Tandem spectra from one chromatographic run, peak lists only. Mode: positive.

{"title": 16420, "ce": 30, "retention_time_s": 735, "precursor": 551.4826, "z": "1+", "productMz": [79.1945, 84.9365, 108.3991, 122.4420, 137.3412, 155.1486, 169.4440, 178.2257, 190.5680], "intensity": [900, 950, 950, 999, 867, 796, 915, 793, 871]}

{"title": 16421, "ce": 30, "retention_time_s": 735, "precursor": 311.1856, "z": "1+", "productMz": [95.0854, 119.9813, 249.8850, 274.7594], "intensity": [917, 943, 999, 944]}

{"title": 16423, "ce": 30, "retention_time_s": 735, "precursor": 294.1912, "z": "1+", "productMz": [54.3867, 144.0817, 217.4758], "intensity": [999, 819, 854]}

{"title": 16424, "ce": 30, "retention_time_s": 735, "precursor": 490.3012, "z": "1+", "productMz": [54.0465, 56.6651, 61.7216, 63.3763, 66.6114, 70.2470, 88.1118, 103.6268, 258.7047, 356.0712], "intensity": [450, 467, 530, 435, 474, 402, 999, 421, 448, 466]}

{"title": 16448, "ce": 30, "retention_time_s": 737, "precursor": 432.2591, "productMz": [88.1116, 111.8510, 331.1932, 376.8228], "intensity": [999, 482, 565, 571]}

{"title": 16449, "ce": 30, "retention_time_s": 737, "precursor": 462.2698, "productMz": [51.8960, 58.5549, 95.6814, 147.2446, 423.4037], "intensity": [775, 840, 824, 963, 999]}

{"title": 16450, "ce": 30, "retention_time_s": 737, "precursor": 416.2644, "productMz": [66.0560, 78.0815, 88.1123, 94.9252, 146.0983, 300.0830, 311.7238, 408.4751], "intensity": [740, 786, 999, 773, 665, 732, 656, 738]}

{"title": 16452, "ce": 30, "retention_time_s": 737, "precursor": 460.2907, "productMz": [78.6451, 97.7906, 121.4085, 355.7712, 383.3168], "intensity": [659, 553, 599, 754, 999]}

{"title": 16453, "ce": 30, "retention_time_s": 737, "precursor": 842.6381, "productMz": [184.0741, 337.3642, 576.6348, 738.7832], "intensity": [999, 246, 245, 270]}

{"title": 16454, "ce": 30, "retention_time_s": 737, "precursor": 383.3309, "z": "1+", "productMz": [89.5740, 191.6974, 383.3302], "intensity": [276, 310, 999]}

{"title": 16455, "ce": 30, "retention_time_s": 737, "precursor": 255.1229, "productMz": [63.0242, 69.7620, 70.4837, 74.0483, 81.8621, 84.8069, 196.6236], "intensity": [999, 811, 777, 845, 941, 704, 819]}

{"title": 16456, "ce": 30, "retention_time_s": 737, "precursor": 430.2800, "productMz": [74.6866, 78.3610, 88.1120, 88.5822, 88.7451, 90.5327, 119.6079, 224.7568, 267.0278], "intensity": [743, 589, 999, 736, 643, 742, 595, 592, 610]}

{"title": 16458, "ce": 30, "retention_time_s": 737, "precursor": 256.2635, "productMz": [50.8168, 79.8715, 84.2937, 85.2442, 194.4019, 256.2638], "intensity": [209, 231, 250, 263, 199, 999]}

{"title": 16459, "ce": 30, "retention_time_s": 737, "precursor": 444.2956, "productMz": [52.7515, 67.3833, 82.5989, 87.6419, 96.8650, 99.5591, 121.5985, 176.4260, 253.2970, 363.1021], "intensity": [891, 919, 950, 999, 966, 938, 889, 984, 998, 963]}

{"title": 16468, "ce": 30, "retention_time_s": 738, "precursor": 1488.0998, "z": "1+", "productMz": [184.0731, 772.5854], "intensity": [999, 117]}

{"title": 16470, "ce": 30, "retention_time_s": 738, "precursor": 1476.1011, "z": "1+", "productMz": [184.0730, 772.5848], "intensity": [999, 119]}

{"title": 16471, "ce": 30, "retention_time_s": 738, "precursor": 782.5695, "productMz": [146.9820, 184.0728, 613.5208, 641.5446], "intensity": [205, 999, 294, 247]}

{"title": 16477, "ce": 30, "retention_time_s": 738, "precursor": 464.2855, "productMz": [156.1271, 184.9998, 357.7455, 419.2089], "intensity": [817, 855, 999, 881]}

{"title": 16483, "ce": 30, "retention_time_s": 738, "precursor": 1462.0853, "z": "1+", "productMz": [184.0731, 364.0448, 746.5758, 821.4926, 871.6218, 1013.7902], "intensity": [999, 82, 106, 86, 84, 69]}

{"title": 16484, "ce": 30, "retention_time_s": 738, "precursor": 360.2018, "productMz": [110.6249, 118.6882, 130.5539, 168.8743], "intensity": [999, 983, 963, 906]}

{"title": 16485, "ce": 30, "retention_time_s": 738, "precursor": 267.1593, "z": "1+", "productMz": [146.2741, 169.0863], "intensity": [901, 999]}

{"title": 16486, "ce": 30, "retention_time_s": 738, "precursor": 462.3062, "productMz": [67.4946, 293.2082], "intensity": [821, 999]}

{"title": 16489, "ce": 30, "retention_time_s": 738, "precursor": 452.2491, "productMz": [324.4963], "intensity": [999]}

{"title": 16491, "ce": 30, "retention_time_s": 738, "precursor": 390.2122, "productMz": [71.0856, 149.0235, 167.0340], "intensity": [124, 999, 140]}

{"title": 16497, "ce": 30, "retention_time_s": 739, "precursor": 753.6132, "productMz": [184.0733, 613.5185], "intensity": [999, 155]}

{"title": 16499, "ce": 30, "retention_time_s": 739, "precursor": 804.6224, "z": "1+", "productMz": [120.1279, 184.0732, 560.9738, 595.5757, 643.4561], "intensity": [93, 999, 108, 109, 108]}

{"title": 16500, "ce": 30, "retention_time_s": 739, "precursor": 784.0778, "productMz": [86.0963, 146.9815, 184.0731], "intensity": [40, 50, 999]}

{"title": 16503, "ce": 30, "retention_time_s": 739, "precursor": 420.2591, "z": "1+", "productMz": [54.6176, 80.5671, 88.7863, 115.8588, 161.9826, 167.6515, 373.1234], "intensity": [759, 790, 744, 837, 747, 999, 831]}

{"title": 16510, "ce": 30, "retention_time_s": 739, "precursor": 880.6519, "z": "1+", "productMz": [184.0731, 498.8590, 674.3908, 680.0624], "intensity": [999, 369, 364, 370]}

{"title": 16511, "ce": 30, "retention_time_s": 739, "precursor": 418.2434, "productMz": [55.0791, 78.8906, 106.1285, 114.8971, 122.9620, 128.0427, 166.1262, 192.0033, 211.1804, 239.0168, 244.9679, 299.7964, 374.0604, 408.6917], "intensity": [999, 904, 923, 884, 852, 805, 812, 818, 832, 827, 852, 893, 820, 859]}

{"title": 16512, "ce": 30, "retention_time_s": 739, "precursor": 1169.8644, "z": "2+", "productMz": [184.0730, 185.0782, 490.3314, 504.3461, 589.5170, 611.5017, 612.5046, 735.4879, 736.5031, 772.5847, 773.5904, 794.5657, 795.5685, 1169.8740], "intensity": [999, 44, 91, 118, 59, 197, 48, 140, 68, 135, 65, 293, 152, 67]}

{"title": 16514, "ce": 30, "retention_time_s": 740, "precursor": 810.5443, "productMz": [86.0962, 184.0731], "intensity": [35, 999]}

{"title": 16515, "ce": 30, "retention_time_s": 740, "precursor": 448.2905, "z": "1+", "productMz": [53.9001, 75.0462, 345.9807, 411.2643], "intensity": [851, 855, 999, 966]}

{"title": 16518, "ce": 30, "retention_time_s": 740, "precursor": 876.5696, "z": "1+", "productMz": [146.9819, 229.9755, 589.5207, 611.5022, 735.4974, 794.5684], "intensity": [854, 211, 447, 999, 606, 630]}

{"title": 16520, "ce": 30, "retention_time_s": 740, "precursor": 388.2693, "productMz": [75.3914, 275.0125, 276.4426, 311.7352, 378.4760], "intensity": [999, 928, 949, 975, 999]}

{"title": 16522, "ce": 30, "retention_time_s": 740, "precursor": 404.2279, "productMz": [78.1002, 86.0170, 387.4237, 402.7184], "intensity": [999, 966, 995, 963]}

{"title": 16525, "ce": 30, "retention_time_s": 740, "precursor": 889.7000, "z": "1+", "productMz": [184.0731, 300.0140, 301.0120, 490.3335, 504.3443, 522.3667, 772.5859], "intensity": [999, 81, 81, 58, 47, 36, 84]}

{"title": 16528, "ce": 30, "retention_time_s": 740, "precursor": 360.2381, "productMz": [68.4605, 131.7652, 162.6719], "intensity": [890, 895, 999]}

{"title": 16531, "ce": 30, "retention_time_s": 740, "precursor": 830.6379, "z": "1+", "productMz": [184.0732, 772.5839], "intensity": [999, 77]}

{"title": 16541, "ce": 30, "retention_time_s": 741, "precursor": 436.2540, "productMz": [123.0795, 149.0241, 282.2491, 297.0587, 351.1122], "intensity": [942, 991, 990, 914, 999]}

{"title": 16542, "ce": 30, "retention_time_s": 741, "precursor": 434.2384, "productMz": [56.2485, 84.2305, 88.1117, 92.8110, 126.0006, 174.5205], "intensity": [897, 841, 999, 953, 898, 906]}

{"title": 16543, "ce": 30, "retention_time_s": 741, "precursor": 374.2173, "productMz": [50.9179, 52.9110, 131.9366, 169.0357], "intensity": [999, 822, 949, 933]}

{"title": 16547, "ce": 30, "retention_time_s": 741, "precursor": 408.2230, "productMz": [51.2527, 264.7384, 365.1011], "intensity": [922, 903, 999]}

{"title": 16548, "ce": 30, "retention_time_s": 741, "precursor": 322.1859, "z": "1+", "productMz": [64.0608, 90.0629, 120.9175, 127.1307], "intensity": [899, 999, 852, 804]}

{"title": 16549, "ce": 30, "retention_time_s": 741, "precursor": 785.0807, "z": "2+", "productMz": [184.0732, 185.0765], "intensity": [999, 52]}

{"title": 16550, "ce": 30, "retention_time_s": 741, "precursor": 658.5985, "productMz": [89.0596, 102.9590, 133.0857, 151.1069, 271.9837, 307.7390], "intensity": [999, 641, 864, 537, 548, 583]}

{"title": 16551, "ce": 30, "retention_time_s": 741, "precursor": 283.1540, "productMz": [53.5365, 57.7716, 84.4846, 126.5566, 166.3068, 205.7767, 274.7449], "intensity": [951, 822, 999, 837, 900, 925, 809]}

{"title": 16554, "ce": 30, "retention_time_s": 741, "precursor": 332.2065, "productMz": [52.3047, 67.6238, 80.4608, 168.6638], "intensity": [999, 896, 874, 955]}

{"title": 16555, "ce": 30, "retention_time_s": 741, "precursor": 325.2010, "productMz": [123.0809, 192.1858, 192.9422, 322.9532], "intensity": [999, 976, 904, 957]}

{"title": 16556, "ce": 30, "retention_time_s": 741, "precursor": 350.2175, "productMz": [52.8714, 69.7893, 71.2731, 130.1265, 146.6468, 175.7105], "intensity": [918, 903, 906, 968, 999, 996]}

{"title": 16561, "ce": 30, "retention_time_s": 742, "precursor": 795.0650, "productMz": [86.0963, 95.0853, 146.9816, 589.5185, 590.5225, 611.5005, 612.5038, 735.4926, 736.4957], "intensity": [214, 39, 999, 251, 115, 503, 210, 256, 118]}

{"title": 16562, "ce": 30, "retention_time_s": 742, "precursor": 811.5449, "productMz": [86.0962, 184.0731, 185.0765], "intensity": [43, 999, 87]}

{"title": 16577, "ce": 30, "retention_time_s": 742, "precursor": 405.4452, "productMz": [55.0834, 57.0699, 69.0699, 71.0856, 83.0857, 97.1011, 108.9959, 111.1167, 236.2676, 343.7682, 397.3681], "intensity": [293, 696, 699, 822, 482, 999, 317, 635, 292, 326, 331]}

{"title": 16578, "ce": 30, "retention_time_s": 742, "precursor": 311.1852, "productMz": [65.5321, 112.4001, 117.5758, 244.2531], "intensity": [835, 820, 863, 999]}

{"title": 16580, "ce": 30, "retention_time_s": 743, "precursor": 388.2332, "productMz": [58.1967, 63.5170, 79.2663, 130.9219, 151.8901, 263.8712], "intensity": [904, 912, 907, 802, 902, 999]}

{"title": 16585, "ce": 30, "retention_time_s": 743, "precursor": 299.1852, "productMz": [70.0470, 80.9559, 84.9239, 101.0093, 123.1171, 123.9617, 201.8805, 204.8538, 236.9966, 241.1281, 254.7719, 259.2805, 266.0818, 286.7043], "intensity": [999, 861, 834, 865, 916, 814, 863, 839, 844, 886, 869, 837, 838, 823]}

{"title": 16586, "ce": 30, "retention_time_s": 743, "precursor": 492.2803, "productMz": [55.3038, 64.0807, 87.0613, 88.3089, 216.5412], "intensity": [934, 882, 962, 999, 983]}

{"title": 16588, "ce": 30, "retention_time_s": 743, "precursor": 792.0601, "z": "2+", "productMz": [174.7192, 184.0728, 490.3297, 491.3331, 504.3467, 505.3478, 589.5205, 727.6699, 792.0629, 810.5356, 1078.7640], "intensity": [179, 272, 857, 258, 999, 292, 270, 241, 249, 488, 232]}

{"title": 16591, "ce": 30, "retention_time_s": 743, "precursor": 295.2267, "productMz": [53.2788, 65.5659, 67.8076, 208.4076], "intensity": [820, 890, 843, 999]}

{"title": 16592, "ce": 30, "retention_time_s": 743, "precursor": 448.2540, "productMz": [51.4897, 71.3843, 82.0120, 120.0929, 129.7215, 150.3868, 152.3435, 160.7577, 180.7606, 181.7433, 212.2629], "intensity": [850, 823, 912, 863, 874, 999, 903, 963, 816, 872, 808]}

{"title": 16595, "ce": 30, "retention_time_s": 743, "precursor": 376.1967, "productMz": [72.9638, 110.8987, 165.1617, 268.0347], "intensity": [816, 822, 933, 999]}

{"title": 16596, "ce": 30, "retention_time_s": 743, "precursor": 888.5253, "productMz": [127.0526, 184.0740, 268.0508, 300.0131, 301.3026, 490.3361, 504.3474, 694.4337, 730.4753], "intensity": [223, 469, 238, 999, 199, 418, 733, 217, 256]}

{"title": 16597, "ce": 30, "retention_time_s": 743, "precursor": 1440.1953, "productMz": [283.2628, 311.2947, 418.0014, 475.9873, 668.6223], "intensity": [835, 858, 310, 305, 999]}

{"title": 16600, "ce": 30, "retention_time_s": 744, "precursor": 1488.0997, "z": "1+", "productMz": [184.0731, 772.5836], "intensity": [999, 142]}

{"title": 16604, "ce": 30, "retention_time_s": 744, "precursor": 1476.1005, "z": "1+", "productMz": [184.0732, 550.0223, 559.1606, 772.5832], "intensity": [999, 33, 36, 112]}

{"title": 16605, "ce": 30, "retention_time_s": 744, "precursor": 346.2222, "productMz": [66.3966, 69.9349, 73.5285, 85.8039, 94.1431, 141.7581, 234.3450, 285.6338, 342.6116], "intensity": [986, 779, 955, 851, 816, 999, 752, 923, 929]}

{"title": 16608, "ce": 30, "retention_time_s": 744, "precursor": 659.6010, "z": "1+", "productMz": [92.8011, 100.2100, 214.5611, 312.6376, 591.2641], "intensity": [840, 895, 875, 902, 999]}

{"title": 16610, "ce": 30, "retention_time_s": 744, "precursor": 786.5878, "productMz": [184.0732, 185.0752, 185.9242, 186.0794], "intensity": [999, 155, 31, 87]}

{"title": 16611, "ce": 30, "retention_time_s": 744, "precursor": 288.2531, "productMz": [55.6422, 58.1732, 98.0502, 100.8255, 106.0863], "intensity": [215, 249, 203, 207, 999]}

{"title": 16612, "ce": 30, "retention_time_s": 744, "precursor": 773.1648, "productMz": [184.0733, 185.0765], "intensity": [999, 45]}

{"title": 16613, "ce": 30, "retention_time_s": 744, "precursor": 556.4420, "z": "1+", "productMz": [89.0591, 133.0860, 177.9627, 232.8822], "intensity": [326, 999, 267, 276]}

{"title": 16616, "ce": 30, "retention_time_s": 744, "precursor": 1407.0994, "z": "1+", "productMz": [146.9826, 412.3565, 611.5060, 735.5037, 794.5699, 883.3613], "intensity": [530, 332, 819, 633, 999, 335]}

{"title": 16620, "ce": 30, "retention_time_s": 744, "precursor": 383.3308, "productMz": [137.9995, 192.9194, 241.2860, 250.0111, 265.7497, 267.0284, 383.3318], "intensity": [256, 232, 263, 234, 272, 207, 999]}

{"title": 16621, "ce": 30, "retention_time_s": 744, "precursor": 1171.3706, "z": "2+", "productMz": [184.0734, 185.0766, 198.0885, 408.2876, 611.5015, 736.5042, 794.5651, 795.5630, 796.5795], "intensity": [999, 131, 110, 98, 226, 132, 252, 160, 124]}

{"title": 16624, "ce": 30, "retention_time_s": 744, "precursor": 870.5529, "productMz": [116.8446, 122.1250, 184.0736, 396.2289, 490.3283, 589.5177, 810.5355], "intensity": [443, 483, 772, 594, 702, 627, 999]}

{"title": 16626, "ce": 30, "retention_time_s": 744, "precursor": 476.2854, "productMz": [79.0504, 87.0137, 93.9360, 136.9925, 211.1384], "intensity": [687, 742, 999, 669, 696]}

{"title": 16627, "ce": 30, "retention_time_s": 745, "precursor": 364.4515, "productMz": [51.2755, 58.1072, 97.8230], "intensity": [999, 579, 704]}

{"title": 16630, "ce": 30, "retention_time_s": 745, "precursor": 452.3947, "productMz": [50.3397, 69.4376, 77.9711, 89.0601, 96.1787, 127.5621, 135.7761, 141.2052, 153.7773, 243.4603], "intensity": [541, 607, 653, 999, 616, 483, 599, 661, 586, 591]}

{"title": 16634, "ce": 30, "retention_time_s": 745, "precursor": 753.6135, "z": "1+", "productMz": [184.0730, 613.5176], "intensity": [999, 58]}

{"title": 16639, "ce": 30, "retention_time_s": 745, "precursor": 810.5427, "productMz": [86.0963, 184.0732], "intensity": [40, 999]}

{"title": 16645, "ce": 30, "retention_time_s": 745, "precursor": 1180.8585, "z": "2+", "productMz": [246.3756, 589.5219, 590.5237, 611.5001, 612.5052, 632.2631, 735.4912, 736.4965, 737.4870, 794.5693, 795.5729, 1019.3234, 1029.7352], "intensity": [84, 221, 112, 733, 202, 83, 641, 313, 89, 999, 475, 84, 82]}

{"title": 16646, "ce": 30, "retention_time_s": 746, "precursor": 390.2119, "productMz": [51.5287, 62.5938, 77.8698, 80.1171, 83.2750, 149.0232, 162.6174], "intensity": [106, 116, 115, 124, 139, 999, 107]}

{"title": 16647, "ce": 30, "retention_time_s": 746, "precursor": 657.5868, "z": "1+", "productMz": [81.0698, 83.0855, 95.0852, 111.1154, 119.0858, 337.2729, 338.2766], "intensity": [459, 415, 315, 350, 378, 931, 999]}

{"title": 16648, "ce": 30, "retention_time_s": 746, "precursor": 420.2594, "productMz": [126.9505, 129.8687, 172.1537, 186.7823, 336.2929, 348.2481, 390.2936], "intensity": [915, 859, 884, 945, 999, 965, 992]}

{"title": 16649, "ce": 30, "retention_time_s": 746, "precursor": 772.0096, "productMz": [184.0733], "intensity": [999]}

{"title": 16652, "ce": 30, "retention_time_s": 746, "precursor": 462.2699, "productMz": [57.1728, 57.3256, 66.5299, 128.9484, 185.6027, 192.2907, 296.4264], "intensity": [687, 782, 999, 782, 797, 806, 793]}

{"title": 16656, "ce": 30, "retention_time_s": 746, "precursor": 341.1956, "productMz": [63.2752, 101.2425, 302.3405], "intensity": [940, 968, 999]}

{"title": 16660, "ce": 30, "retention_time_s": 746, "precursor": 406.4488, "productMz": [83.0854, 118.0704, 140.9915, 165.0188, 359.0871], "intensity": [930, 854, 854, 782, 999]}

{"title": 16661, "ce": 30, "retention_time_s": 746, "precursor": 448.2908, "productMz": [56.2388, 77.2170, 88.1119, 88.9493, 360.8208], "intensity": [495, 495, 999, 487, 511]}

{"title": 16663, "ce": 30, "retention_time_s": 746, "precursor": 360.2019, "productMz": [75.2407, 88.1126, 88.9100, 89.6425, 218.1395], "intensity": [791, 999, 781, 929, 776]}

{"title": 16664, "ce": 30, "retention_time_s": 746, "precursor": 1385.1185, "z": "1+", "productMz": [471.9386, 529.5406, 720.3360, 1001.9218], "intensity": [999, 774, 907, 824]}

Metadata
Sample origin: Caenorhabditis elegans
MS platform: Thermo Orbitrap ID-X Tribrid
Method: positive mode lipidomics, C18
Medium: NGM plates with OP50, 51 mM NaCl
Material: whole worms (day 1 adults)
Genotype: wild type
Time: day 1 adult
Sample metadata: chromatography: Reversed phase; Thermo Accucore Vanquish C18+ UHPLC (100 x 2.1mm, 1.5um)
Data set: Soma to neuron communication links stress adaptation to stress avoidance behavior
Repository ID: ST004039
